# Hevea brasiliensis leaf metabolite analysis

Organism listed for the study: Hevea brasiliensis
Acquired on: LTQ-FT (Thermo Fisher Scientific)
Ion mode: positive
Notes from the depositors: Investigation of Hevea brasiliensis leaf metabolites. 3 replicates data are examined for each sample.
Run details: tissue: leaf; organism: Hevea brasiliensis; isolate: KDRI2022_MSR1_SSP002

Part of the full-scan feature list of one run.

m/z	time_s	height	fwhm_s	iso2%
810.419	276	2.8e4	13	-
609.286	302	1.1e6	8	6
810.426	302	4.7e5	8	-
304.643	302	8.4e4	8	-
810.406	302	6.3e4	11	-
810.884	302	4.9e4	8	-
1101.711	302	4.7e4	11	-
821.416	302	3.9e4	11	-
308.001	307	2.8e4	40	106
235.180	309	2.6e4	6	-
376.038	313	5.1e4	9	-
1123.679	318	4.0e4	24	25
376.038	321	6.4e4	8	75
235.181	321	2.8e4	5	-
235.180	325	3.2e4	10	-
1139.653	326	7.7e4	25	-
647.237	326	2.4e4	22	-
374.809	328	4.0e4	7	-
287.162	330	7.6e4	20	-
380.765	330	5.9e4	8	-
554.645	330	5.0e4	7	-
556.643	330	2.9e4	7	-
382.763	330	2.4e4	8	-
724.566	330	2.4e4	7	-
632.650	331	7.9e4	8	-
548.688	331	6.9e4	8	-
464.727	331	6.8e4	8	-
716.611	331	5.4e4	8	-
800.574	331	3.7e4	10	-
550.686	331	3.4e4	8	-
718.609	331	3.3e4	8	-
634.648	331	3.1e4	8	-
884.535	331	2.8e4	7	-
802.572	331	2.6e4	7	-
290.848	333	1.2e5	6	-
794.617	333	5.3e4	9	-
878.579	333	3.0e4	12	-
880.576	333	2.7e4	9	-
374.809	335	1.6e5	7	-
542.732	335	1.3e5	9	-
626.693	335	1.2e5	9	-
458.770	335	9.7e4	9	-
710.655	335	9.3e4	9	-
544.730	335	8.0e4	7	-
712.653	335	6.6e4	9	-
206.886	335	6.2e4	11	-
628.691	335	6.2e4	9	-
460.768	335	5.3e4	9	-
290.841	335	4.0e4	9	-
376.807	335	3.3e4	10	-
206.883	335	2.6e4	9	-
374.799	335	2.5e4	9	-
290.847	336	1.3e5	9	-
632.882	336	8.0e4	7	-
548.921	336	6.9e4	9	-
464.959	336	6.1e4	7	-
292.845	336	4.2e4	11	-
526.758	336	3.1e4	10	-
586.876	336	2.9e4	6	-
376.038	345	8.9e4	6	-
381.080	345	2.6e4	7	-
287.163	345	2.4e4	4	-
266.160	348	8.2e4	7	-
235.181	348	4.5e4	17	-
308.001	348	3.7e4	17	-
309.998	348	3.0e4	26	-
475.177	348	2.9e4	7	-
266.155	348	2.3e4	9	-
266.160	352	3.0e4	13	-
380.032	352	2.6e4	15	-
235.181	353	2.7e4	6	-
293.146	357	2.3e4	6	-
652.230	364	5.2e4	9	-
814.284	364	2.5e4	7	-
490.177	366	1.1e5	13	-
564.214	366	9.4e4	7	-
439.142	366	3.8e4	9	-
470.139	371	2.6e4	8	-
810.416	373	7.3e4	21	-
380.108	373	6.2e4	10	-
290.076	373	4.0e4	12	-
383.116	373	3.6e4	7	-
308.001	373	3.0e4	22	-
325.106	375	7.7e4	11	-
337.111	375	5.5e4	9	-
325.110	375	4.6e4	14	-
325.113	376	3.9e5	9	-
203.053	376	2.9e4	10	-
527.159	378	3.2e5	9	-
522.203	378	2.8e5	9	-
1031.329	378	7.2e4	7	-
1026.373	378	5.9e4	7	-
522.185	378	4.5e4	10	-
527.140	378	4.3e4	9	-
614.182	378	3.3e4	7	-
543.133	378	3.1e4	9	-
452.129	378	3.0e4	9	-
263.579	378	2.3e4	9	-
864.321	380	5.6e4	8	-
869.277	380	5.4e4	6	-
726.361	380	3.2e4	6	-
365.105	381	3.4e5	6	-
343.124	381	2.6e4	13	-
522.203	386	1.4e5	10	-
685.241	386	8.2e4	14	-
343.124	386	6.3e4	9	-
487.166	386	5.0e4	6	-
689.212	386	3.7e4	8	-
1027.356	386	3.7e4	10	-
342.140	386	3.4e4	7	-
505.176	386	3.3e4	10	-
649.219	386	2.6e4	11	-
360.150	387	7.4e5	17	3
360.141	387	1.7e5	17	-
684.256	387	4.2e4	9	-
476.198	387	2.4e4	9	-
702.267	389	4.6e5	16	7
365.106	389	4.3e5	18	-
1044.384	389	2.2e5	17	15
360.147	389	1.2e5	17	20
702.235	389	8.3e4	17	-
365.096	389	8.0e4	23	-
381.080	389	6.0e4	16	-
1386.499	389	5.9e4	14	26
235.180	389	5.5e4	15	-
309.998	389	3.9e4	54	-
1044.313	389	3.0e4	17	31
380.032	389	3.0e4	16	-
351.125	389	2.4e4	16	-
707.222	391	5.5e5	19	7
1049.339	391	1.2e5	19	13
707.189	391	9.9e4	19	7
702.254	391	8.1e4	17	-
548.162	391	4.7e4	12	-
1391.454	391	3.8e4	16	24
308.001	391	3.5e4	24	-
351.134	391	3.2e4	17	-
1044.355	391	2.9e4	17	-
235.177	391	2.6e4	36	-
707.210	393	7.0e4	19	-
875.273	393	6.6e4	18	-
1046.331	393	4.9e4	16	-
533.155	395	1.4e5	10	-
704.214	395	1.2e5	18	-
587.193	395	6.4e4	8	-
362.097	395	4.5e4	12	-
245.077	395	3.2e4	8	-
586.209	401	2.5e5	8	3
244.093	401	1.3e5	7	-
244.091	401	4.0e4	8	-
928.326	401	3.6e4	7	-
608.192	401	2.4e4	10	-
380.032	404	2.6e4	11	-
495.132	409	2.6e4	21	-
746.330	410	4.6e4	24	9
380.032	412	2.7e4	6	-
235.177	413	2.6e4	41	-
235.181	415	5.6e4	20	-
471.096	415	4.0e4	6	-
487.061	415	3.3e4	9	-
309.998	424	3.1e4	11	-
497.148	428	4.3e4	9	-
492.193	428	3.1e4	9	-
321.116	432	4.9e4	10	-
662.214	433	8.2e4	10	-
667.170	433	5.3e4	13	-
1123.679	433	5.0e4	155	-
261.108	433	2.8e4	9	-
624.235	433	2.6e4	10	-
380.032	433	2.5e4	10	-
258.095	433	2.4e4	7	-
316.160	433	2.4e4	10	-
664.117	436	5.9e4	7	-
627.174	439	2.9e4	6	-
340.124	440	6.6e4	7	-
235.181	441	4.1e4	6	-
609.272	445	2.6e4	91	-
380.032	452	4.1e4	13	-
376.038	453	1.5e5	164	13
235.181	453	6.8e4	19	-
441.019	453	5.4e4	26	-
308.001	453	4.6e4	74	100
376.029	453	3.1e4	123	78
380.032	456	4.0e4	20	12
376.035	456	2.4e4	107	-
306.997	456	2.3e4	17	-
348.024	456	2.3e4	17	-
235.181	470	5.7e4	51	-
309.998	481	3.5e4	22	28
380.032	481	3.3e4	46	-
235.181	489	5.8e4	6	-
814.989	489	2.8e4	13	99
235.179	498	2.7e4	148	-
308.091	511	4.5e4	25	7
309.998	512	3.3e4	31	-
235.181	514	5.1e4	6	-
308.092	514	4.4e4	6	7
235.181	522	4.9e4	6	-
380.032	524	3.2e4	16	-
235.181	525	5.0e4	32	-
308.001	525	3.3e4	11	-
235.181	535	6.4e4	5	-
308.092	535	3.9e4	6	-
235.181	550	5.9e4	104	-
380.032	551	2.7e4	14	-
309.999	551	2.6e4	6	-
308.091	553	1.1e5	13	2
235.181	553	4.2e4	6	-
308.085	555	2.9e4	13	5
308.092	556	1.1e5	6	2
407.043	563	1.2e5	8	-
215.016	563	5.6e4	8	-
500.049	563	4.9e4	6	-
596.062	563	4.3e4	6	-
210.061	563	3.4e4	6	-
256.043	563	3.2e4	8	-
615.036	565	1.8e5	8	-
807.064	565	7.5e4	8	-
332.134	565	3.7e4	9	-
380.032	565	3.4e4	16	-
429.025	565	3.3e4	9	-
829.046	565	3.0e4	8	-
615.011	565	2.8e4	8	-
621.053	565	2.4e4	8	-
380.032	579	2.4e4	11	-
380.032	588	2.6e4	8	-
235.181	596	4.7e4	6	-
380.032	597	2.8e4	18	-
309.998	597	2.7e4	8	-
235.181	607	5.5e4	6	-
309.998	607	3.4e4	55	-
235.181	614	3.5e4	6	-
380.032	636	3.2e4	6	-
309.998	649	2.7e4	10	-
380.032	652	2.9e4	23	-
235.181	655	5.5e4	41	-
309.998	655	2.8e4	10	-
235.181	662	4.8e4	7	-
309.998	662	2.9e4	7	-
380.032	667	3.2e4	20	-
308.001	668	3.2e4	10	-
309.998	680	3.2e4	39	-
380.032	685	2.7e4	7	-
235.181	692	5.8e4	20	-
380.032	699	3.1e4	7	-
380.032	710	3.0e4	26	-
309.998	710	3.0e4	33	-
235.181	727	4.7e4	6	-
235.181	734	4.4e4	6	-
380.032	736	3.3e4	21	-
377.042	736	2.3e4	19	-
235.181	745	5.9e4	66	-
309.998	745	3.5e4	55	-
235.177	745	3.0e4	29	-
532.187	745	2.5e4	19	-
537.143	745	2.4e4	19	-
376.038	775	1.2e5	121	-
235.181	775	5.8e4	29	-
380.032	775	3.2e4	32	-
399.126	800	5.8e4	10	-
394.171	800	3.1e4	10	-
235.181	807	5.8e4	37	-
355.064	810	6.7e4	11	-
350.108	810	3.1e4	11	-
376.038	827	1.2e5	15	-
380.032	830	3.3e4	40	10
376.038	832	1.3e5	25	-
309.998	840	3.8e4	45	31
235.181	843	4.6e4	7	-
377.042	850	2.4e4	19	-
376.038	861	1.2e5	9	-
399.126	862	7.8e4	11	-
394.171	864	5.0e4	11	-
529.181	874	2.9e4	10	-
353.147	874	2.4e4	8	-
591.227	875	4.5e4	7	-
653.198	875	3.8e4	7	-
432.148	875	2.8e4	5	-
377.042	875	2.5e4	27	-
364.160	879	3.3e5	8	2
369.116	879	2.9e5	10	3
715.243	879	2.1e5	10	8
710.288	879	8.9e4	10	8
369.106	879	6.5e4	8	-
364.151	879	6.2e4	10	-
693.261	879	5.4e4	10	-
366.107	879	4.9e4	8	-
365.164	879	4.5e4	10	-
369.112	879	4.5e4	10	-
539.171	879	3.8e4	6	-
309.998	879	3.5e4	34	-
777.214	879	3.5e4	8	-
715.208	879	3.2e4	8	-
715.230	879	3.0e4	10	-
712.235	879	2.7e4	6	-
376.038	880	1.3e5	20	-
235.181	880	6.3e4	18	-
431.086	880	4.3e4	12	-
437.104	880	2.7e4	12	-
376.038	888	1.3e5	12	-
235.181	889	3.7e4	10	-
514.693	891	9.4e4	8	-
518.203	891	5.2e4	10	-
585.188	893	3.7e4	19	-
637.745	896	4.5e5	13	-
495.219	896	4.0e5	11	2
761.299	896	3.5e5	11	-
517.201	896	3.4e5	15	-
514.192	896	2.9e5	15	-
270.095	896	2.5e5	15	-
512.245	896	1.4e5	15	-
265.140	896	1.4e5	9	-
390.639	896	1.2e5	19	-
637.718	896	9.1e4	11	-
495.202	896	6.5e4	11	-
884.852	896	6.1e4	11	-
761.260	896	5.7e4	11	-
517.183	896	5.4e4	15	-
514.175	896	4.8e4	13	-
410.166	896	4.3e4	11	-
629.757	896	4.2e4	13	-
506.204	896	3.3e4	13	-
638.237	896	3.3e4	13	-
645.732	896	2.7e4	11	-
522.179	896	2.6e4	15	-
539.183	896	2.4e4	15	-
265.139	898	1.2e5	13	-
270.090	898	6.8e4	15	-
761.284	898	5.5e4	13	-
270.093	898	5.3e4	15	-
265.135	898	4.7e4	15	-
311.122	898	4.0e4	13	-
265.137	898	3.5e4	15	-
579.171	900	1.2e5	19	-
287.600	900	3.1e4	11	-
390.629	900	2.5e4	17	-
390.636	900	2.4e4	17	-
391.141	902	3.6e4	17	-
308.002	902	3.3e4	13	-
305.121	906	6.1e4	9	-
376.029	913	3.3e4	452	-
377.042	913	2.8e4	21	-
309.998	915	3.0e4	17	-
308.001	921	3.5e4	12	-
380.032	931	3.3e4	23	-
377.042	931	2.5e4	27	-
235.181	933	6.1e4	8	-
399.126	942	8.1e4	10	-
394.171	942	5.0e4	12	-
235.181	948	7.6e4	91	-
380.032	948	3.8e4	26	-
235.177	948	3.6e4	65	-
325.090	962	2.8e4	11	-
235.181	968	6.2e4	9	-
380.032	973	3.9e4	14	-
377.042	973	2.7e4	17	-
309.998	975	3.1e4	15	-
377.142	977	3.3e5	10	-
372.187	977	2.5e5	8	-
731.295	977	1.7e5	8	-
726.340	977	7.8e4	8	-
377.132	977	7.6e4	10	-
372.177	977	5.8e4	8	-
374.134	977	5.7e4	6	-
377.138	977	5.6e4	10	-
439.112	977	4.9e4	12	-
731.260	977	3.9e4	8	-
372.183	977	3.7e4	8	-
731.282	977	2.4e4	8	-
657.271	979	5.1e4	8	-
303.119	983	8.9e4	14	-
380.032	985	4.0e4	7	-
309.998	989	3.7e4	10	-
235.178	989	2.9e4	25	-
377.042	989	2.5e4	12	-
235.178	993	2.9e4	8	-
235.181	1007	6.2e4	8	-
376.038	1022	1.4e5	118	-
235.181	1022	7.6e4	83	-
380.032	1024	3.5e4	29	-
235.177	1039	3.7e4	39	-
377.042	1045	2.9e4	47	-
380.032	1047	3.7e4	20	14
376.038	1051	1.4e5	37	-
309.999	1064	2.7e4	12	-
377.042	1066	2.3e4	12	-
308.001	1078	3.8e4	8	-
235.181	1086	7.3e4	7	-
397.111	1088	1.6e5	11	-
392.155	1088	9.2e4	11	-
397.100	1088	2.8e4	11	-
749.251	1088	2.5e4	10	-
380.032	1090	4.1e4	28	-
459.081	1090	3.4e4	11	-
309.998	1096	4.2e4	41	-
376.038	1098	1.7e5	127	-
379.039	1098	2.3e4	23	-
235.181	1100	7.7e4	38	-
319.136	1107	6.9e4	12	-
235.181	1116	7.7e4	26	-
